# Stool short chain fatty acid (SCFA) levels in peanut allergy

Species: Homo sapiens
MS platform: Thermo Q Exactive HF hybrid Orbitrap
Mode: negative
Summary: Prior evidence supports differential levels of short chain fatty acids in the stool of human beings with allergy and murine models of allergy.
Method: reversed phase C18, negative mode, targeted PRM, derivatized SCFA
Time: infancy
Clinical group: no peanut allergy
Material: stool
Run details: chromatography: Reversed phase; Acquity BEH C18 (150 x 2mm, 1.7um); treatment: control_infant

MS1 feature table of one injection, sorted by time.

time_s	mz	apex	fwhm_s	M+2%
528	470.1043	9.2e3	2	-
528	385.8738	3.9e3	5	-
528	469.2807	7.0e3	2	-
528	390.9017	4.7e3	5	-
528	390.8746	4.0e3	8	-
529	236.0675	4.4e3	2	-
529	196.9463	1.1e4	2	-
529	235.8620	9.7e3	15	-
529	311.9346	5.8e3	59	-
529	180.9294	4.9e3	15	-
529	316.1977	6.9e3	4	-
529	471.2425	6.2e3	2	-
529	408.1220	4.3e3	2	-
530	221.9026	6.6e3	60	-
530	393.8497	4.4e3	29	-
530	173.1176	4.0e3	30	-
531	463.1224	1.9e4	5	-
531	196.9463	1.1e4	3	-
531	394.8870	6.8e3	2	-
531	494.7838	6.6e3	3	-
531	492.7860	6.6e3	2	-
531	213.1128	4.5e3	16	-
531	171.1019	4.3e3	31	-
531	367.7689	4.2e3	3	-
531	324.9427	4.1e3	18	-
531	361.7763	1.8e4	4	-
531	322.8869	7.5e3	59	-
531	233.9664	7.1e3	3	-
531	321.9426	5.8e3	58	-
531	154.9319	4.2e3	11	-
531	343.8937	4.1e3	19	-
531	267.8731	1.9e4	3	-
531	365.7713	1.4e4	4	-
531	157.8714	6.0e3	2	-
531	273.9235	5.8e3	32	-
531	455.0960	2.7e4	3	-
531	363.7740	2.4e4	4	-
531	255.0728	5.5e3	5	-
531	261.8924	5.0e3	31	-
531	229.1079	4.1e3	16	-
531	462.8795	3.9e3	30	-
532	327.1274	1.7e4	6	-
532	181.9733	1.2e4	8	-
532	257.1395	4.4e3	12	-
532	345.8643	4.3e3	32	-
532	326.0817	5.9e3	3	-
532	375.8442	4.0e3	10	-
532	343.1222	7.7e3	10	-
532	234.0520	7.1e3	4	-
532	157.8715	6.5e3	4	-
532	284.9247	4.0e3	31	-
533	357.1380	1.9e4	7	-
533	160.9146	4.2e3	27	-
533	384.0952	5.0e3	2	-
533	174.9965	7.0e3	13	-
534	433.8368	5.2e3	32	-
534	309.1532	3.9e3	5	-
534	196.9464	1.3e4	5	-
534	171.8312	4.4e3	7	-
534	227.1286	4.3e3	24	-
534	280.8984	1.1e4	55	-
534	437.8487	5.2e3	32	-
534	311.1324	4.4e3	6	-
534	180.9298	4.3e3	4	-
535	361.8725	1.3e4	62	-
535	235.9904	1.0e4	13	-
535	181.0157	5.7e3	12	-
535	207.9842	4.3e3	12	-
535	327.8594	5.3e3	23	-
535	171.8311	4.9e3	1	-
536	322.1410	9.5e3	3	-
536	180.0296	4.9e3	20	-
536	166.9260	4.8e3	22	-
536	240.9027	4.6e3	18	-
536	181.9168	4.0e3	10	-
536	159.1018	8.6e3	12	-
536	385.8737	4.1e3	10	-
536	309.8566	9.1e3	60	-
536	217.1634	6.5e3	3	-
536	267.8481	6.3e3	33	-
536	322.9138	5.3e3	34	-
536	207.8363	9.9e3	32	-
536	217.8652	9.4e3	34	-
536	285.1254	9.0e3	3	-
536	189.9205	8.3e3	59	-
536	257.8192	4.9e3	31	-
536	185.0061	4.3e3	18	-
537	174.9153	4.8e3	8	-
538	181.9757	2.0e4	12	-
538	371.1535	1.6e4	24	-
538	254.9057	5.2e3	31	-
538	358.1778	4.9e3	7	-
538	214.8789	4.2e3	3	-
538	264.9094	4.8e3	31	-
538	489.8711	4.3e3	31	-
538	196.9463	9.9e3	2	-
538	264.0627	7.4e3	3	-
538	313.1118	5.4e3	5	-
538	280.0940	5.4e3	2	-
538	378.0557	5.3e3	2	-
538	444.8913	5.0e3	31	-
539	315.8334	4.3e3	4	-
539	361.2024	4.0e3	2	-
539	357.1744	2.1e4	7	-
539	174.0013	4.3e3	30	-
539	342.8729	4.2e3	20	-
539	372.1570	3.9e3	8	-
540	237.1106	1.8e4	4	-
540	302.8991	9.7e3	34	-
540	367.0007	4.2e3	2	-
540	397.8261	4.0e3	32	-
540	365.0031	2.1e4	3	-
540	402.0898	7.0e3	3	-
540	267.1122	6.3e3	3	-
540	150.9459	5.6e3	34	-
540	447.1273	5.4e3	4	-
540	255.8221	4.4e3	32	-
540	154.8976	4.3e3	15	-
540	318.9523	4.2e3	10	-
540	363.0056	2.7e4	3	-
540	215.0095	2.6e4	3	-
540	329.1105	2.5e4	3	-
540	302.0914	1.7e4	3	-
540	304.0885	5.7e3	3	-
540	201.9056	1.0e4	35	-
540	157.8715	6.3e3	5	-
540	411.0375	5.6e3	3	-
541	182.8994	1.1e4	60	-
541	299.1493	3.9e3	18	-
541	344.1445	1.3e4	3	-
541	213.0149	1.2e4	25	-
541	235.8615	1.0e4	10	-
541	208.9605	4.9e3	13	-
541	314.8741	6.5e3	59	-
542	167.8359	1.3e4	31	-
542	469.2809	5.9e3	4	-
542	310.1604	7.4e3	3	-
542	323.9094	6.5e3	59	-
542	341.1257	1.4e4	3	-
542	265.8510	8.1e3	58	-
542	181.9168	3.9e3	3	-
543	431.1323	1.1e4	2	-
543	310.8622	5.3e3	32	-
543	174.9972	5.0e3	3	-
543	181.0162	4.1e3	7	-
543	274.9604	4.1e3	9	-
543	322.8932	3.9e3	25	-
543	190.9467	6.0e3	31	-
544	311.0961	6.6e3	6	-
544	169.8328	1.0e4	31	-
544	193.0993	5.3e3	6	-
544	180.9293	5.1e3	18	-
544	355.1587	7.2e3	14	-
544	166.0137	4.1e3	27	-
545	365.8892	5.7e3	10	-
545	210.9832	3.9e3	33	-
545	390.8746	4.9e3	21	-
545	222.9154	4.4e3	32	-
545	157.8714	5.7e3	4	-
546	174.9143	6.8e3	14	-
546	171.8311	4.9e3	8	-
546	207.8778	4.4e3	21	-
546	387.8756	5.2e3	58	-
547	357.1743	2.2e4	5	-
547	230.8997	6.0e3	59	-
547	345.0320	6.6e3	3	-
547	363.0428	4.7e3	3	-
547	290.8987	3.9e3	13	-
547	299.0265	6.9e3	3	-
548	199.0970	4.7e3	33	-
548	215.8681	1.4e4	61	-
548	228.9026	8.8e3	60	-
548	344.0490	6.3e3	3	-
548	265.9107	2.0e4	61	-
548	308.1564	1.6e4	3	-
548	330.8993	1.2e4	62	-
548	471.2424	1.1e4	3	-
548	286.9082	1.1e4	61	-
548	235.9905	9.7e3	4	-
548	342.0513	8.6e3	3	-
548	174.9965	6.5e3	4	-
548	388.8914	6.0e3	58	-
548	298.8874	5.4e3	44	-
548	181.0157	5.0e3	4	-
548	246.1576	4.6e3	3	-
548	263.8895	4.1e3	10	-
549	281.1373	1.9e4	3	-
549	196.9464	1.5e4	6	-
549	329.8386	1.1e4	60	-
549	163.8965	8.4e3	33	-
549	283.1343	7.6e3	3	-
549	157.8713	6.6e3	4	-
549	344.9792	6.5e3	9	-
549	388.8789	5.9e3	31	-
549	156.8940	4.3e3	10	-
549	327.1803	6.0e3	32	-
549	291.1662	4.4e3	2	-
549	243.1479	6.4e3	3	-
550	285.9737	5.2e3	3	-
550	327.8594	4.7e3	10	-
